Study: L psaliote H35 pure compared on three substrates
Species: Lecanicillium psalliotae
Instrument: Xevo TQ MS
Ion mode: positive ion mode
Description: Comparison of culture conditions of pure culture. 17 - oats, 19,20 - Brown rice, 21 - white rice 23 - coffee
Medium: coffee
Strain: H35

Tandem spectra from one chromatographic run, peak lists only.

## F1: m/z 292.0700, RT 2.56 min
#MZ	rel. int.
174.096	32
184.101	32
190.089	26
206.042	38
227.082	27
232.096	27
234.034	50
234.109	40
246.117	26
250.024	39
250.038	33
250.107	25
252.086	25
262.104	37
273.092	74
273.118	24
274.106	100
275.106	41
276.085	32
276.125	64
277.124	25
278.022	26

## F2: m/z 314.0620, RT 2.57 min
#MZ	rel. int.
187.090	11
210.011	14
219.112	9
250.024	12
254.086	9
255.017	11
255.084	12
256.095	13
259.102	14
270.093	13
271.051	29
271.105	10
272.052	100
273.059	17
279.136	11
286.110	9
296.088	17
296.107	15
297.026	9
298.104	24
299.101	10
300.123	13

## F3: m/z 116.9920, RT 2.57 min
#MZ	rel. int.
65.031	38
89.040	14
90.046	95
91.052	100
92.043	16
102.033	7

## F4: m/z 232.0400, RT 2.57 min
#MZ	rel. int.
148.075	26
160.076	19
162.059	23
162.091	24
164.064	20
173.076	20
175.088	23
176.073	28
186.093	19
188.072	100
188.108	17
190.085	40
190.104	18
193.007	71
193.093	19
204.099	40
208.088	22
214.082	39
215.078	39
216.067	67
216.113	20
216.136	24

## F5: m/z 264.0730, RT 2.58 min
#MZ	rel. int.
150.054	20
160.074	52
162.089	15
163.092	15
176.069	21
188.068	26
205.096	17
206.081	100
218.118	20
220.096	21
221.003	19
224.095	38
232.094	24
233.051	23
245.093	22
246.076	56
246.108	67
246.120	30
248.090	36
248.115	23
249.093	20
250.104	26

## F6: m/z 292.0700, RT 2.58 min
#MZ	rel. int.
164.093	83
168.969	49
200.068	21
205.069	35
206.086	28
209.994	34
211.017	37
218.080	22
230.089	27
231.084	33
232.103	25
246.112	65
248.122	49
249.130	21
250.151	27
252.086	47
255.008	36
256.097	31
273.055	23
273.093	64
274.104	100
276.118	77

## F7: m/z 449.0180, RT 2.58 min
#MZ	rel. int.
184.979	20
209.016	23
210.013	20
217.959	23
243.059	97
253.013	20
274.109	41
275.109	44
275.969	22
302.996	25
304.047	29
361.053	30
367.346	20
407.054	21
407.097	37
408.028	100
409.023	64
409.080	39
410.081	49
411.090	33
411.286	23
432.126	21

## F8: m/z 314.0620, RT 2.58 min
#MZ	rel. int.
122.067	9
135.086	8
201.096	8
205.093	14
210.010	10
211.122	14
217.096	11
219.118	8
228.064	22
229.052	9
254.089	9
256.106	9
258.108	9
269.072	14
271.047	24
271.061	12
272.054	100
273.051	43
297.149	24
298.102	14
298.148	9
299.134	9

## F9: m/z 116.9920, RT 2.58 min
#MZ	rel. int.
90.046	100
91.041	12
91.052	35
92.049	18
93.051	12

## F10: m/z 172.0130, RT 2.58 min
#MZ	rel. int.
77.040	7
88.977	5
104.052	7
108.042	6
116.053	6
117.064	7
130.010	11
131.057	13
131.068	6
133.036	6
133.057	7
144.084	27
145.068	15
146.060	45
146.089	11
147.053	20
147.065	16
148.075	49
155.051	9
157.050	6
158.065	6
160.062	100

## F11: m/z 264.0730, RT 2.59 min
#MZ	rel. int.
108.045	19
160.077	13
162.056	14
162.094	22
188.072	38
204.105	8
206.080	100
207.084	10
217.094	8
218.120	19
218.954	8
220.092	12
221.081	8
224.084	25
224.098	23
246.068	17
246.112	37
247.115	9
248.090	19
248.106	10
248.126	12
250.111	11

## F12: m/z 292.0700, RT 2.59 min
#MZ	rel. int.
164.093	100
168.969	10
172.071	5
191.936	5
211.019	6
218.074	6
230.082	8
232.096	6
234.080	6
247.106	5
255.052	5
263.101	5
273.088	10
273.107	16
273.144	8
274.105	20
275.080	5
275.107	6
276.092	7
276.119	8
277.134	5
278.106	12

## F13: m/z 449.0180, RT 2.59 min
#MZ	rel. int.
163.039	22
243.058	100
274.113	57
275.107	56
276.087	27
298.998	30
314.979	45
326.986	27
350.121	27
360.987	30
361.004	26
362.013	32
362.996	50
363.019	25
364.028	23
402.062	22
408.008	40
408.034	47
409.020	99
409.079	61
410.034	24
411.091	28

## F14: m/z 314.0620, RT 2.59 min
#MZ	rel. int.
223.077	58
230.074	38
242.077	27
254.105	100
255.124	36
270.076	24
270.117	27
271.043	39
271.059	25
272.049	99
272.063	82
273.047	34
295.127	30
296.097	33
296.133	38
297.040	62
297.095	36
297.125	29
297.150	37
298.104	72
299.113	26
300.084	39

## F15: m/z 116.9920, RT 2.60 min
#MZ	rel. int.
77.037	64
89.039	50
90.047	100
91.051	72
93.070	28
113.009	62

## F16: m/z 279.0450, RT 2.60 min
#MZ	rel. int.
94.922	5
201.046	100
202.051	10
202.082	8
220.048	6
232.105	8
239.055	4
250.102	7
260.091	25
261.086	7
261.102	5
261.136	6
262.108	13

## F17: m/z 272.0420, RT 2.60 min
#MZ	rel. int.
148.040	9
157.064	5
198.052	5
212.069	4
214.094	5
215.049	8
215.060	10
226.085	14
228.108	11
229.078	7
230.080	100
231.080	7
233.000	16
244.097	14
253.105	5
254.073	14
254.085	29
255.092	5
256.088	15
256.103	11
257.080	6
257.097	7

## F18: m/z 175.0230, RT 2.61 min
#MZ	rel. int.
91.053	23
110.055	13
118.059	25
122.067	16
130.061	20
131.074	18
132.080	17
133.052	28
133.073	41
134.058	45
136.075	38
145.025	16
146.056	36
146.067	27
148.077	100
150.054	80
150.093	41
158.065	18
159.061	15
160.038	19
160.073	30
163.062	37

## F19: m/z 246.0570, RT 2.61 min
#MZ	rel. int.
108.049	18
136.075	16
174.084	16
177.013	28
188.029	55
189.008	15
190.006	19
202.087	38
204.059	18
204.073	21
204.097	15
205.007	100
206.040	22
207.022	15
208.019	42
218.116	46
228.062	14
228.101	35
229.102	17
230.083	54
230.118	13
232.094	24

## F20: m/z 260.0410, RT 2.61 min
#MZ	rel. int.
108.043	24
150.056	22
162.053	19
174.057	18
200.071	26
201.075	20
213.105	27
214.090	50
216.102	66
218.003	24
218.084	60
220.059	24
220.095	35
232.091	45
232.108	20
241.097	29
242.078	26
242.098	24
244.094	100
245.094	22
246.082	20
246.111	95

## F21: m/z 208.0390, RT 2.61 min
#MZ	rel. int.
69.032	11
131.059	21
134.058	22
138.048	12
149.071	39
151.089	11
152.068	26
160.075	10
161.081	11
162.054	11
164.070	100
165.114	10
170.015	11
178.085	14
181.103	12
189.068	12
190.007	11
190.086	64
191.052	10
192.098	26
193.103	9
208.036	16

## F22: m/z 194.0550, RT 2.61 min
#MZ	rel. int.
108.044	49
109.048	57
110.054	34
122.019	30
148.079	31
149.048	41
149.082	34
150.056	100
152.055	34
152.073	44
153.010	54
157.009	33
164.072	53
166.058	39
166.088	30
167.076	53
175.049	55
176.069	62
177.100	47
178.045	41
178.081	75
181.062	46

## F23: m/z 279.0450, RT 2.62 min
#MZ	rel. int.
124.038	15
124.045	7
186.086	5
190.085	4
201.047	100
202.049	10
218.079	6
220.098	6
232.097	11
260.093	45
261.086	9
261.104	10
261.126	4
262.074	4
262.107	16
264.119	4

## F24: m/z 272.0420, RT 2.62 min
#MZ	rel. int.
186.093	12
189.011	17
205.012	12
210.992	12
212.073	14
214.090	16
226.084	25
229.096	24
230.081	100
232.986	15
232.999	33
233.012	25
233.041	20
244.091	16
245.038	35
254.079	73
255.113	27
256.061	12
256.092	53
257.086	11
257.124	17
258.113	31

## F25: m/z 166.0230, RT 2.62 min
#MZ	rel. int.
107.062	64
109.049	20
110.058	41
116.041	18
120.079	34
122.068	35
122.083	24
123.065	47
124.081	32
127.047	32
129.015	63
136.067	19
137.110	30
139.086	45
147.093	60
148.074	100
149.073	39
149.085	18
150.060	62
151.059	21
152.060	42
153.077	36

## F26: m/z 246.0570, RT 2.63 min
#MZ	rel. int.
108.044	12
136.075	22
147.066	11
161.018	28
162.056	14
177.014	27
188.032	12
188.069	11
200.076	12
202.087	26
204.067	16
204.105	27
205.006	100
206.010	18
206.036	19
207.041	15
208.015	19
218.081	40
218.117	21
223.022	25
228.101	24
230.078	13

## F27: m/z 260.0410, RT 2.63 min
#MZ	rel. int.
122.061	8
132.999	8
150.046	10
150.056	15
168.076	11
186.087	9
187.091	10
200.069	14
200.105	8
216.099	20
218.080	11
220.095	14
232.097	63
233.099	8
241.097	14
242.084	10
243.075	8
244.055	12
244.095	100
244.136	9
246.066	12
246.113	11

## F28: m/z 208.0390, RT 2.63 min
#MZ	rel. int.
148.073	20
149.070	31
149.078	17
150.052	13
150.097	16
152.069	34
162.092	15
164.070	70
165.072	22
168.023	23
179.089	20
180.107	22
190.032	19
190.048	52
190.056	25
190.078	17
190.088	56
191.086	20
192.103	100
193.074	25
193.099	16
208.042	72

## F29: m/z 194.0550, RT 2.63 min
#MZ	rel. int.
70.066	85
108.044	49
110.057	37
134.057	44
137.080	58
149.075	42
149.108	79
150.056	86
150.097	40
151.060	52
152.109	34
162.093	34
164.070	100
165.069	35
165.107	36
166.049	33
168.067	77
169.056	40
176.026	44
176.078	50
176.106	40
178.085	77

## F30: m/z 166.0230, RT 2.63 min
#MZ	rel. int.
93.071	32
94.067	44
110.062	28
119.045	34
119.064	54
123.052	31
124.039	66
127.054	59
128.018	50
129.013	34
133.030	30
138.075	33
139.055	100
140.069	28
141.071	31
148.075	51
149.062	27
149.078	28
150.054	100
150.065	88
150.085	37
164.079	46
